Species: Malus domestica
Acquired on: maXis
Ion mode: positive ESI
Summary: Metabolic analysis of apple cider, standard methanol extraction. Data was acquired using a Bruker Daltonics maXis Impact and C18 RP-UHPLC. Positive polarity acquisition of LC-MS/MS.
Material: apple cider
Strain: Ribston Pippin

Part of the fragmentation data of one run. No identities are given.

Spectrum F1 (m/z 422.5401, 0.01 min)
98.974 (8), 131.001 (96), 149.011 (100), 167.022 (56), 393.965 (13), 415.971 (8)

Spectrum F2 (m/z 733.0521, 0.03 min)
112.990 (9), 131.003 (50), 149.012 (38), 167.020 (22), 377.021 (45), 386.023 (15), 602.014 (25), 622.030 (100), 623.035 (30), 644.014 (93)

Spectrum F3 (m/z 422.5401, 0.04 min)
112.994 (17), 131.002 (70), 149.012 (100), 167.023 (61), 332.945 (10)

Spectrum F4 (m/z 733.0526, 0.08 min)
131.001 (57), 149.013 (47), 167.022 (23), 377.015 (34), 602.021 (20), 622.030 (100), 623.025 (13), 644.010 (73), 645.002 (10)

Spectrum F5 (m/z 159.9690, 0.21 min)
84.960 (11), 85.014 (33), 86.993 (21), 103.024 (72), 104.026 (9), 105.003 (33), 113.009 (10), 115.024 (35), 119.020 (9), 121.035 (87), 122.037 (13), 123.015 (23), 131.020 (22), 133.035 (100), 134.035 (11), 149.031 (16), 151.045 (63), 152.044 (10)

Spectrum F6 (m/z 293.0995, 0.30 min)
98.975 (6), 111.021 (7), 119.018 (6), 120.026 (17), 129.031 (31), 138.036 (19), 141.031 (8), 147.032 (8), 150.037 (13), 156.037 (27), 157.043 (5), 165.042 (11), 171.042 (15), 184.050 (7), 193.054 (17), 202.060 (100), 221.034 (5), 239.044 (14)

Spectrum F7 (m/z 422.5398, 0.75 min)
131.002 (88), 149.011 (100), 167.021 (50), 223.045 (13), 262.062 (60), 321.112 (21), 334.082 (19), 393.969 (19)

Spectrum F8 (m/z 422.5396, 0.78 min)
100.989 (17), 131.001 (100), 149.012 (84), 167.023 (72), 188.023 (25), 206.035 (31), 224.043 (25), 262.060 (81), 321.107 (41), 331.957 (14)

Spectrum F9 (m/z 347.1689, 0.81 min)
86.096 (6), 149.011 (10), 163.037 (5), 183.100 (6), 185.114 (18), 186.122 (5), 189.005 (7), 189.076 (5), 219.015 (8), 234.038 (6), 239.041 (6), 246.129 (8), 287.153 (5), 345.152 (6), 347.168 (100)

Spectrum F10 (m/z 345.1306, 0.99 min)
125.059 (7), 132.045 (31), 134.059 (8), 150.055 (11), 151.062 (17), 185.117 (12), 194.064 (7), 232.107 (8), 242.093 (7), 246.987 (7), 257.102 (9), 259.119 (31), 260.120 (9), 284.114 (35), 285.118 (15), 302.123 (41), 327.120 (44), 345.132 (100)

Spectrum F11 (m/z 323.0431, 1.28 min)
113.023 (7), 116.963 (12), 132.958 (5), 134.974 (15), 146.973 (9), 148.989 (38), 150.965 (5), 159.012 (4), 162.989 (7), 164.984 (100), 165.988 (7), 176.986 (5), 177.023 (9), 187.005 (7), 205.015 (17), 206.993 (9), 231.033 (9), 261.041 (18)

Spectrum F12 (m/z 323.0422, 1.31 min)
116.964 (12), 132.958 (7), 134.973 (5), 146.974 (11), 148.990 (27), 150.969 (5), 158.975 (5), 162.989 (7), 163.040 (8), 164.984 (100), 177.018 (12), 187.005 (7), 203.034 (5), 205.014 (14), 206.996 (15), 229.018 (5), 231.030 (7), 261.043 (20)

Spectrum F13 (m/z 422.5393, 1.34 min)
98.977 (14), 131.003 (92), 149.012 (100), 167.023 (78), 393.975 (20)

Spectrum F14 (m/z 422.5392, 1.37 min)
119.047 (10), 131.002 (71), 149.012 (100), 167.022 (63), 219.016 (11), 247.939 (10), 393.965 (13), 415.971 (15)

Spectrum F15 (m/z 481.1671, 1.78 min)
131.052 (4), 140.068 (9), 257.117 (3), 275.122 (6), 419.168 (5), 420.168 (5), 437.178 (67), 438.183 (15), 481.168 (100)

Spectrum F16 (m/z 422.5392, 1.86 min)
98.974 (12), 112.988 (9), 131.002 (99), 148.985 (9), 149.012 (100), 167.023 (52), 168.029 (10), 177.005 (10), 227.077 (19), 249.030 (10), 249.072 (36), 413.974 (14)

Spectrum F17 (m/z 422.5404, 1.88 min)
98.975 (16), 100.990 (9), 112.990 (11), 131.001 (100), 149.013 (100), 167.022 (47), 223.050 (9), 227.089 (9), 249.072 (45), 373.967 (11), 393.961 (10), 395.962 (12), 415.974 (11)

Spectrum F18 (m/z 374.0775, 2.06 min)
107.050 (3), 135.045 (13), 136.050 (3), 145.028 (14), 149.012 (3), 161.013 (3), 163.039 (100), 164.043 (6), 215.051 (5), 273.027 (6)

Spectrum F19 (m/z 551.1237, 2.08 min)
117.033 (2), 135.045 (6), 145.029 (4), 163.039 (100), 164.043 (12), 231.017 (4), 249.030 (4), 273.027 (7), 303.074 (3), 327.075 (3), 374.074 (8), 377.086 (3), 387.062 (3), 393.048 (4), 405.070 (6), 411.059 (11), 412.065 (3), 429.072 (14)

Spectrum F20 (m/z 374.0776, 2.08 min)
117.033 (4), 130.999 (4), 135.043 (15), 145.028 (16), 163.039 (100), 164.042 (12), 197.041 (4), 199.094 (5), 215.054 (3), 255.021 (3), 273.027 (8), 341.058 (2), 359.070 (3)

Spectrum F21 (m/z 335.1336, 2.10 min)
85.029 (4), 113.024 (6), 117.033 (8), 131.002 (14), 135.044 (18), 145.028 (14), 149.013 (23), 153.031 (4), 163.039 (100), 164.042 (12), 167.023 (12), 217.040 (6), 237.028 (7), 245.030 (8), 267.042 (4), 273.031 (4), 305.056 (6), 323.067 (6)

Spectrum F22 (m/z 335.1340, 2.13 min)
85.026 (6), 113.023 (7), 117.033 (8), 131.002 (15), 135.045 (24), 145.030 (12), 149.012 (25), 151.015 (4), 155.071 (7), 163.039 (100), 164.044 (11), 167.025 (10), 217.038 (4), 219.020 (7), 237.025 (5), 245.034 (5), 249.029 (5), 323.069 (8)

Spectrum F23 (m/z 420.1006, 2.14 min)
117.034 (4), 131.001 (5), 135.044 (8), 145.030 (8), 149.011 (4), 161.014 (2), 163.039 (100), 164.043 (11), 167.019 (5), 203.021 (3), 213.006 (3), 231.016 (5), 249.027 (4), 255.018 (5), 267.040 (2), 273.027 (9), 369.047 (3), 411.061 (8)

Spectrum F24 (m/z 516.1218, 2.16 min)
85.029 (4), 135.044 (4), 145.028 (5), 146.030 (4), 163.039 (100), 219.014 (5), 237.006 (6), 237.037 (4), 255.015 (5), 273.030 (7), 307.081 (4), 323.049 (7), 341.053 (4), 349.056 (4), 391.096 (4), 411.057 (12), 412.058 (4), 429.068 (20)

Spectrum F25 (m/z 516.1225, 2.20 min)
85.029 (8), 127.039 (7), 135.043 (7), 145.030 (6), 163.038 (100), 164.044 (10), 166.097 (5), 231.016 (7), 237.031 (7), 273.027 (8), 341.055 (10), 365.053 (6), 393.071 (11), 411.072 (10), 429.070 (19)

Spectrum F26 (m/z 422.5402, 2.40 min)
98.975 (12), 112.989 (13), 116.985 (12), 123.050 (14), 131.002 (76), 149.013 (100), 151.076 (9), 165.055 (40), 165.096 (9), 167.022 (29), 197.120 (9), 223.044 (8), 225.113 (10), 297.991 (9), 311.947 (9), 317.105 (8), 393.974 (10), 415.975 (11)

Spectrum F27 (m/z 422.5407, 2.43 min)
112.991 (9), 119.002 (14), 129.099 (11), 131.002 (100), 147.042 (18), 149.013 (96), 165.054 (10), 167.025 (34), 168.025 (11), 317.108 (9), 331.953 (9)

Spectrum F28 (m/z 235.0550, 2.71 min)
91.054 (33), 98.975 (8), 119.000 (4), 119.050 (65), 120.053 (5), 124.990 (16), 129.068 (5), 131.002 (18), 143.001 (15), 147.044 (100), 148.046 (11), 149.012 (36), 161.011 (20), 167.024 (16), 179.024 (5), 189.003 (4), 207.019 (5), 217.038 (7)

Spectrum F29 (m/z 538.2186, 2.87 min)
109.100 (52), 137.057 (27), 163.039 (62), 173.127 (35), 207.140 (31), 213.051 (47), 226.150 (30), 239.087 (46), 248.087 (34), 309.053 (33), 335.088 (35), 361.094 (100), 493.140 (41)

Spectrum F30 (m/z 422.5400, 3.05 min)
120.080 (26), 131.001 (83), 149.010 (100), 167.024 (76), 184.133 (35), 185.164 (25), 202.107 (28), 234.080 (19), 236.088 (20), 251.070 (24), 331.953 (22), 337.068 (22)

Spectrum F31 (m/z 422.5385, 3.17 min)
98.976 (22), 112.992 (10), 131.003 (67), 149.012 (100), 161.097 (23), 167.023 (51), 222.112 (23), 223.048 (11)

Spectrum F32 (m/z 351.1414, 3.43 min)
107.049 (39), 127.040 (7), 169.050 (8), 175.034 (18), 180.068 (7), 184.041 (8), 207.013 (8), 219.018 (9), 225.007 (10), 238.047 (13), 243.017 (12), 247.054 (7), 261.031 (9), 313.037 (25), 331.049 (100), 332.053 (19), 349.061 (75), 351.141 (19)

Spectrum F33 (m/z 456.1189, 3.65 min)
97.029 (12), 107.050 (22), 127.040 (6), 167.024 (5), 185.042 (8), 201.005 (5), 238.050 (11), 243.015 (5), 247.054 (19), 275.093 (17), 291.151 (6), 297.073 (11), 313.039 (16), 314.040 (5), 331.049 (94), 332.050 (13), 349.060 (100), 350.063 (12)

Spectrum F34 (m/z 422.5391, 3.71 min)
98.976 (15), 100.989 (10), 112.990 (12), 131.001 (76), 149.012 (100), 167.021 (63), 211.143 (10), 221.104 (11), 413.972 (11), 415.977 (11)

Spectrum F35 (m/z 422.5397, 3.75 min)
100.990 (14), 119.002 (8), 131.002 (84), 134.996 (11), 149.012 (100), 150.016 (9), 167.023 (46), 231.090 (8), 257.068 (9), 275.078 (8), 291.940 (12), 333.952 (13)

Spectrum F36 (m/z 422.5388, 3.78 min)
56.967 (9), 97.027 (8), 98.976 (10), 112.993 (9), 116.990 (9), 131.002 (100), 132.005 (9), 149.011 (94), 151.008 (8), 167.022 (65), 275.077 (9), 289.939 (9), 393.970 (20), 415.972 (13)

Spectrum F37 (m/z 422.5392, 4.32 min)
58.963 (6), 86.977 (7), 98.977 (12), 100.992 (6), 112.989 (17), 119.001 (7), 131.002 (100), 149.013 (75), 167.022 (50), 223.047 (6), 269.937 (6), 289.938 (6), 290.921 (5), 298.996 (6), 351.962 (7), 391.984 (8), 393.969 (22), 415.976 (7)

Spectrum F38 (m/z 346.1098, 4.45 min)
105.056 (20), 123.080 (31), 124.087 (100), 136.089 (10), 149.012 (14), 170.999 (16), 186.033 (11), 189.011 (13), 191.021 (16), 204.042 (59), 213.078 (64), 213.111 (10), 214.085 (69), 225.113 (11), 228.100 (15), 237.020 (11), 255.041 (12), 278.050 (10)

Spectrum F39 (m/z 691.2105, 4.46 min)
124.085 (14), 136.086 (5), 170.029 (11), 204.041 (5), 213.077 (6), 214.085 (20), 215.133 (5), 226.089 (8), 245.068 (5), 278.047 (45), 279.053 (8), 279.091 (9), 291.092 (39), 292.098 (23), 399.112 (100), 400.112 (20), 568.133 (15), 691.209 (8)

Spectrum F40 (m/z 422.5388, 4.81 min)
112.992 (8), 119.000 (7), 131.002 (100), 149.011 (84), 151.008 (7), 167.022 (47), 203.022 (8), 265.058 (6), 289.952 (6), 329.953 (6), 351.961 (7), 377.015 (7), 393.969 (8), 413.978 (8)

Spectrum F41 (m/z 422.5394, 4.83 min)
58.963 (11), 98.976 (13), 112.992 (12), 116.987 (14), 119.002 (7), 125.995 (7), 131.001 (100), 149.012 (95), 151.009 (7), 167.023 (45), 238.124 (7), 269.944 (7), 289.945 (8), 393.973 (11), 413.980 (12)

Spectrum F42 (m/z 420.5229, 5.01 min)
86.978 (9), 98.975 (13), 112.989 (9), 131.002 (68), 149.011 (100), 167.023 (46), 331.958 (9), 393.968 (16)

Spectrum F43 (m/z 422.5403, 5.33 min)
98.974 (10), 112.991 (17), 116.983 (7), 131.001 (87), 148.986 (8), 149.012 (100), 167.023 (31), 185.034 (8), 269.938 (7), 291.031 (7), 393.978 (9), 415.967 (8)

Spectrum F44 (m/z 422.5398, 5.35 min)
98.976 (13), 112.990 (16), 119.003 (11), 131.001 (83), 149.013 (100), 167.023 (58), 223.055 (13), 307.159 (10), 331.951 (8), 393.970 (10), 413.969 (8), 415.972 (9)

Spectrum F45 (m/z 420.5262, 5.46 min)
98.976 (12), 116.983 (13), 131.003 (93), 149.012 (100), 167.023 (57), 298.989 (10), 393.975 (9), 415.972 (9)

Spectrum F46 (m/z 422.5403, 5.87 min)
98.976 (16), 112.993 (15), 131.002 (100), 149.011 (98), 167.024 (57), 223.047 (11), 290.925 (14), 393.973 (17), 415.978 (16)

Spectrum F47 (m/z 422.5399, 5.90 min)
98.977 (9), 100.990 (9), 112.990 (15), 131.002 (90), 149.013 (100), 167.022 (46), 185.036 (9), 351.966 (12)

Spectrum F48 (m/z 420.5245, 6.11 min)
119.001 (13), 131.001 (79), 149.013 (100), 167.022 (59), 223.052 (17), 239.044 (13)

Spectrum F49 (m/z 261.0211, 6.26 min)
98.974 (8), 116.985 (6), 131.002 (64), 149.013 (100), 167.022 (51), 168.977 (5), 184.988 (6), 185.036 (7), 186.985 (5), 223.049 (8)

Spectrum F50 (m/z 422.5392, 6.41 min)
98.976 (12), 131.002 (100), 149.013 (82), 167.022 (74), 233.988 (11), 395.968 (12)

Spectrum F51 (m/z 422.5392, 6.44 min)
100.992 (15), 112.991 (18), 131.001 (95), 149.012 (100), 167.022 (49), 328.007 (12), 393.972 (21)

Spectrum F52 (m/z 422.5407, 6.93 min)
131.001 (70), 134.994 (13), 149.013 (100), 167.023 (39), 393.970 (14)

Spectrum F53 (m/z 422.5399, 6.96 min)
112.988 (13), 131.002 (54), 149.011 (100), 167.023 (41)

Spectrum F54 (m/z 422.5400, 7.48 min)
112.992 (18), 131.002 (100), 149.011 (79), 167.023 (64), 223.049 (24)

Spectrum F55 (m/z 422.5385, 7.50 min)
100.991 (25), 123.119 (29), 131.003 (100), 149.012 (78), 167.022 (57)

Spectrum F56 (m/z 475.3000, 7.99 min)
251.047 (70), 252.050 (11), 307.073 (6), 307.110 (100), 308.113 (21), 363.172 (95), 364.176 (21), 365.178 (7), 419.233 (10)

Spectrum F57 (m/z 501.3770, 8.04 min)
203.052 (11), 501.377 (100)

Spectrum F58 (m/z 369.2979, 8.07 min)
132.988 (5), 369.298 (100)

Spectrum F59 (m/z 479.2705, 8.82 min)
479.229 (13), 479.269 (100)

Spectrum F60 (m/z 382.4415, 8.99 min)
186.220 (6), 382.441 (100)

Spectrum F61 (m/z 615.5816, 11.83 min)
132.987 (28), 135.002 (8), 179.027 (4), 615.578 (100)

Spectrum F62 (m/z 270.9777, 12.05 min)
132.988 (49), 135.003 (100), 158.192 (5), 205.066 (9), 230.140 (11)

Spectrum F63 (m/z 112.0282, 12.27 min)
57.937 (31), 59.933 (36), 71.943 (18), 72.938 (92), 90.948 (45), 93.019 (21), 97.012 (26), 99.948 (100), 100.944 (25), 101.950 (32), 102.956 (33), 106.015 (25), 107.011 (17)

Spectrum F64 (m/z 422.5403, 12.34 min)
98.977 (10), 131.001 (93), 132.003 (8), 149.012 (100), 167.023 (66), 290.957 (8), 393.972 (12), 413.984 (11), 415.985 (8)

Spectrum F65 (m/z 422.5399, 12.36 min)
100.992 (11), 112.989 (12), 131.001 (95), 134.994 (12), 149.013 (100), 164.987 (12), 167.023 (51), 169.016 (10), 215.902 (9), 222.915 (10), 252.907 (9), 295.899 (11), 297.992 (14), 308.934 (11), 331.956 (17), 413.968 (16)
